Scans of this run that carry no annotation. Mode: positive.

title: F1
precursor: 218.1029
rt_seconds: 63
MZ: [84.041, 102.048, 105.001, 105.037, 119.091, 130.047, 146.041, 148.061, 149.069, 172.105, 179.015, 182.112, 191.045, 200.091, 201.102, 207.030]
height: [14, 34, 26, 86, 34, 25, 38, 100, 26, 26, 28, 32, 26, 66, 29, 20]

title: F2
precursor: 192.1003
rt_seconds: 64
MZ: [98.996, 105.023, 122.088, 128.092, 128.105, 129.102, 192.102]
height: [12, 21, 15, 17, 24, 14, 100]

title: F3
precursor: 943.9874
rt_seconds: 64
MZ: [233.062, 249.182, 257.125, 284.020, 390.088, 433.941, 465.895, 508.000, 533.225, 545.962, 596.212, 625.076, 628.959, 657.992, 699.628, 704.473, 712.728, 743.953, 748.206, 759.754, 903.011, 943.997]
height: [6, 5, 5, 7, 7, 4, 6, 5, 4, 6, 5, 4, 3, 4, 3, 6, 7, 5, 7, 3, 4, 100]

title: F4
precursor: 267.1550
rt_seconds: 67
MZ: [154.104, 246.025, 247.169, 249.138, 254.952, 265.175, 265.257, 267.154]
height: [14, 8, 9, 13, 3, 11, 12, 100]

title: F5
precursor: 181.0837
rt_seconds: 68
MZ: [97.970, 109.023, 109.083, 111.041, 141.960, 159.964, 165.062, 165.093, 166.112, 177.972, 181.081]
height: [25, 31, 21, 41, 23, 27, 31, 16, 22, 25, 100]

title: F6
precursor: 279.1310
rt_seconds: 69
MZ: [105.034, 116.074, 120.079, 132.065, 136.079, 137.128, 162.039, 163.152, 164.155, 173.120, 203.018, 221.097, 224.149, 263.213]
height: [53, 90, 86, 100, 35, 85, 68, 85, 67, 92, 88, 69, 39, 72]

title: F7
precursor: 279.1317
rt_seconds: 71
MZ: [97.101, 105.036, 120.078, 122.030, 123.114, 132.072, 136.064, 149.031, 163.131, 175.147, 181.149, 215.138, 234.103, 260.113, 263.232, 267.058, 269.117, 273.103, 277.217]
height: [56, 33, 83, 81, 28, 99, 78, 92, 17, 71, 83, 49, 86, 47, 56, 100, 40, 43, 78]

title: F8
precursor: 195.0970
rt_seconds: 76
MZ: [165.074, 176.152, 178.155, 179.057]
height: [92, 100, 88, 90]

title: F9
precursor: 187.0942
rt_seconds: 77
MZ: [144.081, 146.054, 168.103, 170.066, 171.062, 187.092]
height: [17, 8, 6, 8, 11, 100]

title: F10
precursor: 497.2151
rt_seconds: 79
MZ: [129.141, 134.090, 174.798, 195.056, 229.057, 233.180, 251.048, 261.102, 291.134, 325.015, 336.956, 337.056, 337.110, 338.109, 339.108, 359.178, 365.129, 411.182, 426.187, 454.286, 466.053, 495.075]
height: [8, 8, 5, 5, 6, 6, 5, 8, 5, 4, 5, 14, 100, 33, 5, 6, 7, 8, 5, 8, 5, 4]

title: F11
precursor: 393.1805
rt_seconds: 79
MZ: [105.034, 129.104, 143.101, 149.025, 195.065, 206.101, 221.084, 233.077, 234.079, 235.052, 247.063, 258.087, 293.133, 305.121, 311.200, 327.175, 330.165, 333.123, 371.219, 378.075, 391.207, 391.291]
height: [17, 11, 17, 9, 9, 13, 18, 100, 8, 11, 12, 8, 9, 17, 9, 8, 9, 8, 10, 7, 15, 7]

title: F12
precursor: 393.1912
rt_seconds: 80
MZ: [149.016, 167.014, 183.098, 189.114, 222.135, 231.082, 233.079, 234.087, 235.092, 237.149, 304.151, 307.104, 312.697, 313.089, 352.139, 367.181, 370.202, 374.977]
height: [9, 4, 12, 10, 7, 13, 100, 5, 6, 7, 8, 8, 9, 4, 10, 10, 8, 5]

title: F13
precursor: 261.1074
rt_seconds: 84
MZ: [133.089, 143.085, 143.114, 167.087, 201.030, 211.044, 215.092, 215.115, 243.024, 243.081, 243.148, 256.855, 259.114, 259.176]
height: [25, 52, 35, 54, 31, 44, 27, 39, 60, 71, 26, 18, 40, 100]

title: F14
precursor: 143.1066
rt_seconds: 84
MZ: [83.090, 90.915, 90.951, 107.072, 125.070, 125.090, 131.977, 143.104]
height: [5, 5, 8, 7, 15, 43, 4, 100]

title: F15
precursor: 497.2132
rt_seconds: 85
MZ: [157.079, 212.066, 237.075, 247.068, 247.127, 249.041, 261.041, 261.095, 267.048, 268.057, 299.099, 337.102, 338.104, 339.108, 356.142, 365.141]
height: [3, 4, 3, 4, 2, 2, 2, 3, 2, 3, 3, 100, 19, 10, 3, 3]

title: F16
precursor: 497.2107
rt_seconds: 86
MZ: [156.997, 179.001, 183.104, 217.000, 220.063, 223.140, 242.053, 259.030, 261.076, 261.106, 263.071, 292.119, 336.733, 337.007, 337.045, 337.102, 338.043, 338.099, 365.117, 408.970, 449.196, 480.333]
height: [5, 3, 11, 2, 3, 3, 4, 3, 7, 14, 5, 3, 3, 6, 6, 100, 5, 21, 3, 3, 3, 3]

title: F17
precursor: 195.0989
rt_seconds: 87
MZ: [177.090, 195.097]
height: [10, 100]

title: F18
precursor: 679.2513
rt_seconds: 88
MZ: [237.213, 299.048, 336.998, 337.064, 337.102, 338.096, 365.031, 365.132, 366.064, 366.137, 367.193]
height: [2, 2, 4, 11, 48, 16, 3, 100, 2, 13, 2]

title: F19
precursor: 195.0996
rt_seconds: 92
MZ: [194.087, 195.043, 195.090, 195.129]
height: [7, 21, 100, 11]

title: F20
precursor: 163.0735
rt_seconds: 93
MZ: [105.015, 105.036, 105.932, 106.033, 107.085]
height: [54, 94, 53, 100, 28]

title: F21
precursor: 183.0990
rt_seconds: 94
MZ: [159.963, 164.032, 165.126, 181.092, 183.099]
height: [12, 5, 6, 7, 100]

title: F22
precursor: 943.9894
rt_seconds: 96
MZ: [277.887, 339.227, 392.926, 426.159, 441.908, 519.031, 543.019, 551.193, 608.815, 664.343, 715.186, 780.192, 789.936, 793.854, 845.954, 870.901, 902.863, 933.855, 943.988]
height: [10, 5, 5, 5, 4, 4, 4, 5, 4, 6, 2, 8, 4, 3, 4, 2, 4, 9, 100]

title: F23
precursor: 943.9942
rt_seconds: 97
MZ: [204.070, 281.093, 368.233, 378.997, 397.755, 415.057, 450.236, 453.949, 510.939, 526.999, 546.090, 566.854, 585.800, 617.927, 679.897, 699.229, 700.911, 750.615, 828.982, 901.924, 930.578, 943.996]
height: [8, 3, 5, 4, 4, 5, 11, 8, 5, 9, 4, 9, 6, 6, 5, 7, 5, 6, 6, 5, 5, 100]

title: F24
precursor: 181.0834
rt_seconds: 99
MZ: [85.104, 95.045, 105.025, 136.073, 141.056, 159.920, 159.972, 181.081]
height: [3, 2, 2, 5, 5, 4, 8, 100]

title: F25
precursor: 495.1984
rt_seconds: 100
MZ: [166.048, 189.015, 253.102, 267.051, 269.101, 305.020, 322.214, 333.154, 335.126, 337.100, 338.014, 338.068, 338.111, 339.148, 355.188, 357.235, 365.151, 375.097, 380.167, 438.214, 441.033, 447.156]
height: [7, 7, 7, 9, 10, 4, 4, 7, 5, 100, 6, 18, 44, 8, 4, 6, 6, 6, 5, 5, 5, 5]

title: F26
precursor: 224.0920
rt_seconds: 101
MZ: [107.046, 115.044, 153.108, 178.042, 178.088, 179.090, 182.066, 183.047, 183.992, 190.964, 206.077, 207.076, 207.999, 224.088]
height: [19, 21, 25, 26, 23, 12, 5, 24, 19, 25, 12, 15, 16, 100]

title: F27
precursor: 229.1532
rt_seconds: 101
MZ: [105.053, 116.074, 140.070, 149.053, 150.061, 167.071, 171.150, 181.053, 206.987, 211.065, 211.091, 211.110, 211.146, 212.070, 229.150]
height: [5, 33, 29, 100, 34, 12, 20, 22, 19, 9, 34, 17, 14, 12, 81]

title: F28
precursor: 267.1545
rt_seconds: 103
MZ: [120.073, 152.111, 163.027, 196.993, 198.105, 207.110, 245.053, 249.102, 251.916, 265.040, 267.157]
height: [24, 14, 11, 11, 9, 13, 22, 18, 5, 10, 100]

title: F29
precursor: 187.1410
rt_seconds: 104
MZ: [112.079, 113.959, 146.061, 168.111, 169.083, 187.145]
height: [20, 18, 21, 22, 28, 100]

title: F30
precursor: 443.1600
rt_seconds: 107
MZ: [135.090, 147.111, 171.054, 189.111, 191.075, 233.040, 233.077, 234.099, 235.187, 250.042, 261.048, 285.128, 287.085, 292.079, 333.112, 337.063, 353.987, 359.240, 389.175, 423.141, 441.113, 441.232]
height: [6, 7, 7, 6, 7, 12, 100, 10, 4, 7, 5, 6, 6, 5, 12, 6, 6, 8, 8, 6, 5, 7]

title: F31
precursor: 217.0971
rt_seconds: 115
MZ: [88.103, 99.045, 103.974, 105.036, 105.065, 120.070, 125.109, 132.047, 139.117, 144.046, 144.082, 145.080, 149.071, 160.970, 165.089, 181.053, 183.100, 198.112, 199.099, 199.156, 200.127, 215.028]
height: [26, 25, 16, 54, 26, 24, 6, 19, 31, 28, 45, 28, 17, 16, 27, 23, 100, 28, 38, 10, 17, 23]

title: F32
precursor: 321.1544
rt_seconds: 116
MZ: [117.082, 145.086, 173.121, 188.070, 189.054, 195.168, 223.012, 230.109, 247.158, 261.094, 261.128, 263.035, 273.179, 276.110, 289.102, 303.087, 303.137, 303.170, 304.223, 315.034, 319.096, 319.233]
height: [19, 24, 33, 29, 37, 35, 19, 58, 21, 24, 19, 31, 50, 31, 39, 27, 100, 76, 37, 55, 37, 26]

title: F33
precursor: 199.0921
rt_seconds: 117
MZ: [97.069, 101.058, 105.032, 106.027, 115.048, 127.042, 135.096, 141.092, 154.089, 157.018, 181.045, 181.069, 181.089, 182.021, 182.099, 183.099, 197.008, 197.116, 199.096]
height: [13, 14, 15, 13, 12, 13, 14, 12, 23, 16, 8, 12, 38, 13, 14, 23, 22, 18, 100]

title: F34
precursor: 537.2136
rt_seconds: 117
MZ: [199.121, 201.047, 212.071, 217.091, 223.095, 223.134, 225.022, 225.117, 227.075, 233.084, 302.086, 325.150, 331.238, 337.028, 337.103, 338.042, 338.097, 356.001, 365.120, 385.202, 436.142, 535.274]
height: [2, 2, 3, 3, 4, 11, 3, 5, 3, 4, 3, 3, 3, 3, 100, 3, 15, 3, 4, 3, 2, 2]

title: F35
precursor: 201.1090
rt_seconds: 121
MZ: [90.050, 104.070, 114.054, 131.116, 156.136, 176.003, 182.148, 183.102, 183.149, 185.086, 201.109]
height: [2, 1, 2, 3, 2, 1, 2, 8, 2, 1, 100]

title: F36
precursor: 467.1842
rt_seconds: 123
MZ: [86.100, 119.057, 165.104, 171.074, 190.126, 198.080, 214.088, 238.936, 261.093, 262.067, 265.082, 265.099, 267.126, 268.159, 274.126, 279.111, 307.110, 329.072, 348.156, 412.213, 449.132, 467.183]
height: [10, 9, 10, 8, 7, 8, 8, 7, 8, 7, 9, 8, 17, 7, 10, 7, 9, 8, 7, 12, 8, 100]

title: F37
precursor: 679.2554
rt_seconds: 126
MZ: [247.086, 250.112, 337.104, 338.057, 338.109, 363.174, 365.032, 365.135, 366.042, 366.087, 366.139, 367.136, 467.149]
height: [2, 2, 41, 3, 9, 3, 3, 100, 3, 2, 24, 7, 2]

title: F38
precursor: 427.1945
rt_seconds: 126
MZ: [102.022, 138.058, 147.114, 161.084, 165.086, 169.136, 185.040, 205.116, 235.028, 245.042, 258.147, 261.110, 265.142, 265.988, 266.146, 267.132, 269.031, 308.087, 331.156, 409.129, 421.281, 427.190]
height: [32, 32, 24, 24, 27, 27, 26, 31, 33, 31, 27, 25, 100, 32, 31, 28, 29, 35, 25, 27, 29, 34]

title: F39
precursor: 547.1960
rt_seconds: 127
MZ: [173.129, 233.072, 234.083, 303.084, 309.137, 337.016, 337.105, 338.070, 338.106, 339.106, 340.084]
height: [3, 12, 3, 3, 2, 2, 100, 5, 20, 5, 3]

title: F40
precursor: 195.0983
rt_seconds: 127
MZ: [121.066, 151.097, 177.070, 179.122, 195.102]
height: [13, 14, 9, 23, 100]

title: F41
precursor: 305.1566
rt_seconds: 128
MZ: [95.053, 105.037, 107.052, 121.060, 131.083, 132.104, 137.056, 138.069, 177.054, 185.071, 185.990, 216.050, 221.043, 227.086, 228.068, 228.090, 238.041, 254.135, 258.135, 268.162, 286.110, 286.155]
height: [51, 46, 58, 48, 73, 59, 100, 44, 52, 50, 57, 52, 64, 45, 45, 63, 47, 48, 60, 58, 53, 48]

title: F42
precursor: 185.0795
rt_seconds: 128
MZ: [86.095, 91.060, 95.048, 110.097, 123.047, 125.047, 153.047, 154.067, 166.115, 167.056, 170.059, 171.059, 174.092, 178.987, 185.081]
height: [6, 6, 9, 4, 5, 5, 5, 8, 2, 6, 12, 5, 6, 5, 100]

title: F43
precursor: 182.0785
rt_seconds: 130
MZ: [97.064, 97.102, 97.971, 123.049, 154.109, 159.953, 159.975, 163.114, 165.060, 165.071, 165.093, 177.971, 177.982, 182.076]
height: [19, 62, 52, 37, 35, 50, 100, 30, 31, 40, 55, 41, 64, 100]

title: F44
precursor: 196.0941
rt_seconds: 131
MZ: [76.043, 92.059, 97.061, 105.036, 125.044, 151.040, 161.077, 179.061, 179.106, 181.035]
height: [70, 47, 57, 46, 83, 52, 100, 41, 61, 11]

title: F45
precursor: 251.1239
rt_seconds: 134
MZ: [95.055, 130.060, 143.130, 171.078, 179.110, 182.104, 183.141, 185.076, 187.079, 193.097, 196.095, 211.070, 218.065, 221.053, 232.135, 232.187, 235.125, 237.121, 239.067, 251.124]
height: [5, 5, 6, 5, 6, 6, 7, 8, 6, 6, 10, 7, 9, 9, 6, 7, 5, 5, 7, 100]

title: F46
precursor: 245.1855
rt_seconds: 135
MZ: [84.085, 86.069, 86.098, 96.024, 99.082, 125.046, 132.057, 147.114, 151.138, 156.133, 170.043, 178.081, 182.151, 183.066, 183.113, 183.160, 200.169, 205.000, 208.128, 226.147, 229.096, 245.183]
height: [7, 3, 7, 6, 4, 6, 7, 6, 6, 5, 5, 6, 28, 5, 7, 6, 4, 5, 5, 5, 4, 100]

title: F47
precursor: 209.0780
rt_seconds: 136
MZ: [81.080, 82.053, 105.009, 105.032, 107.092, 123.049, 149.007, 149.053, 156.977, 178.069, 179.037, 192.170, 194.049, 206.021, 209.077]
height: [4, 4, 6, 7, 2, 5, 3, 17, 4, 4, 3, 4, 4, 3, 100]

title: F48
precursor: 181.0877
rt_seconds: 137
MZ: [95.087, 123.122, 135.087, 138.086, 157.962, 163.078, 165.109, 177.978, 181.087]
height: [17, 8, 18, 21, 15, 9, 22, 19, 100]

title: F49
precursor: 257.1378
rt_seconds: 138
MZ: [116.075, 117.058, 123.113, 130.081, 133.040, 139.074, 141.092, 164.070, 165.084, 171.101, 177.093, 183.094, 200.066, 206.064, 212.121, 213.021, 223.128, 224.145, 239.132, 240.164, 241.081, 257.135]
height: [28, 27, 30, 23, 37, 26, 29, 42, 61, 20, 25, 25, 24, 23, 29, 23, 27, 23, 34, 24, 26, 100]

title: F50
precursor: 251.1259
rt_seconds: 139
MZ: [120.074, 137.073, 161.060, 165.069, 174.085, 180.063, 186.097, 215.081, 219.069, 223.010, 225.056, 233.119, 234.141, 249.073, 251.122]
height: [4, 6, 3, 7, 4, 7, 4, 3, 3, 4, 4, 6, 4, 4, 100]

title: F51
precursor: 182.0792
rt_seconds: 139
MZ: [87.913, 95.089, 99.048, 136.116, 141.959, 153.188, 160.970, 161.019, 163.145, 164.077, 164.107, 177.980]
height: [23, 74, 75, 60, 73, 23, 61, 27, 100, 70, 51, 88]

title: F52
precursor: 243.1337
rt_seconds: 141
MZ: [84.042, 86.100, 132.078, 132.109, 177.103, 179.057, 180.104, 182.081, 190.075, 191.095, 196.999, 197.129, 198.061, 198.126, 201.147, 208.136, 210.166, 219.201, 225.113, 234.044, 240.919, 241.148]
height: [51, 60, 33, 91, 32, 33, 39, 32, 51, 64, 57, 100, 40, 33, 42, 46, 34, 33, 88, 35, 52, 53]

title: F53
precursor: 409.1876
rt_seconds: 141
MZ: [117.091, 137.077, 147.115, 163.073, 183.093, 195.109, 218.119, 232.984, 233.054, 234.083, 243.083, 243.109, 251.103, 267.161, 272.074, 300.185, 315.100, 374.251, 391.192, 403.192, 407.151, 407.185]
height: [88, 90, 71, 98, 81, 71, 79, 63, 83, 68, 64, 83, 69, 68, 60, 71, 78, 65, 88, 61, 64, 100]

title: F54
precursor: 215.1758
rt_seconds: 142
MZ: [86.048, 99.079, 111.041, 139.073, 140.139, 155.147, 168.138, 170.138, 172.117, 173.160, 179.084, 197.059, 211.192, 215.174]
height: [17, 6, 8, 17, 8, 11, 7, 11, 9, 11, 11, 11, 7, 100]

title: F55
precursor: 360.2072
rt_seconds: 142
MZ: [105.031, 157.137, 161.089, 163.047, 163.078, 181.092, 184.054, 187.071, 196.096, 221.099, 229.122, 231.075, 237.121, 240.149, 263.170, 280.046, 281.134, 300.097, 303.134, 318.247, 323.115, 342.203]
height: [14, 11, 11, 24, 100, 14, 12, 12, 14, 16, 33, 13, 11, 13, 11, 16, 12, 12, 12, 13, 12, 20]

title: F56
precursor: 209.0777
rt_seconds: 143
MZ: [95.086, 105.019, 105.037, 107.048, 114.094, 138.094, 144.997, 149.028, 149.059, 151.075, 162.095, 165.165, 167.066, 180.110, 190.097, 191.167, 199.060, 209.075]
height: [4, 3, 10, 4, 1, 4, 6, 7, 14, 3, 4, 4, 2, 5, 3, 9, 3, 100]

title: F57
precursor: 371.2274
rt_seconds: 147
MZ: [89.055, 133.084, 134.091, 177.109, 187.145, 189.133, 196.096, 202.133, 221.140, 223.049, 230.131, 240.146, 283.170, 315.178, 326.655, 327.177, 327.203, 329.196, 341.228, 353.109, 369.193, 371.222]
height: [18, 40, 6, 36, 6, 6, 6, 6, 6, 5, 6, 7, 10, 6, 7, 6, 10, 5, 6, 6, 6, 100]

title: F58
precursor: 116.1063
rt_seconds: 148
MZ: [113.944, 116.108]
height: [8, 100]

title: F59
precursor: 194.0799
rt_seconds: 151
MZ: [105.071, 108.056, 120.063, 121.056, 133.089, 138.087, 147.080, 148.049, 148.076, 157.093, 166.083, 176.066, 178.053, 178.121, 182.092, 194.077]
height: [33, 37, 19, 37, 41, 36, 35, 26, 100, 14, 37, 23, 12, 34, 41, 72]

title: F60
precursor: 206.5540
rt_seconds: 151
MZ: [86.095, 105.039, 128.105, 177.067, 182.998, 189.114, 197.016]
height: [60, 50, 100, 43, 15, 38, 65]

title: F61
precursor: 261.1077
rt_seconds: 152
MZ: [123.084, 137.100, 156.861, 163.022, 174.102, 181.015, 181.122, 191.045, 191.106, 205.109, 209.088, 209.156, 216.031, 227.128, 243.068, 243.122, 245.045, 245.113, 245.162, 247.124, 259.129, 261.107]
height: [5, 5, 5, 6, 4, 4, 7, 5, 5, 4, 6, 5, 4, 7, 5, 5, 4, 4, 4, 6, 6, 100]

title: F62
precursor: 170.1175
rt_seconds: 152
MZ: [99.041, 107.075, 110.109, 111.078, 123.081, 125.082, 127.111, 141.094, 151.042, 152.102, 153.093, 155.049, 170.114]
height: [15, 13, 13, 18, 11, 15, 7, 24, 10, 22, 48, 21, 100]

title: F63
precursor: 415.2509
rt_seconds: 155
MZ: [133.080, 140.066, 148.079, 177.047, 177.118, 196.099, 199.073, 221.132, 222.081, 227.024, 233.064, 237.159, 268.170, 274.118, 286.170, 300.164, 337.114, 378.154, 383.223, 413.182, 413.255, 415.247]
height: [20, 20, 17, 21, 15, 15, 17, 14, 16, 18, 22, 15, 25, 19, 16, 22, 15, 15, 15, 23, 38, 100]

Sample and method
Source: Homo sapiens
Mass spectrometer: maXis
Material: skin swab
Extract: 80% methanol
Clinical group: deceased
Method: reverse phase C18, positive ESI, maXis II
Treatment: decomposition of donor body outdoors
Project: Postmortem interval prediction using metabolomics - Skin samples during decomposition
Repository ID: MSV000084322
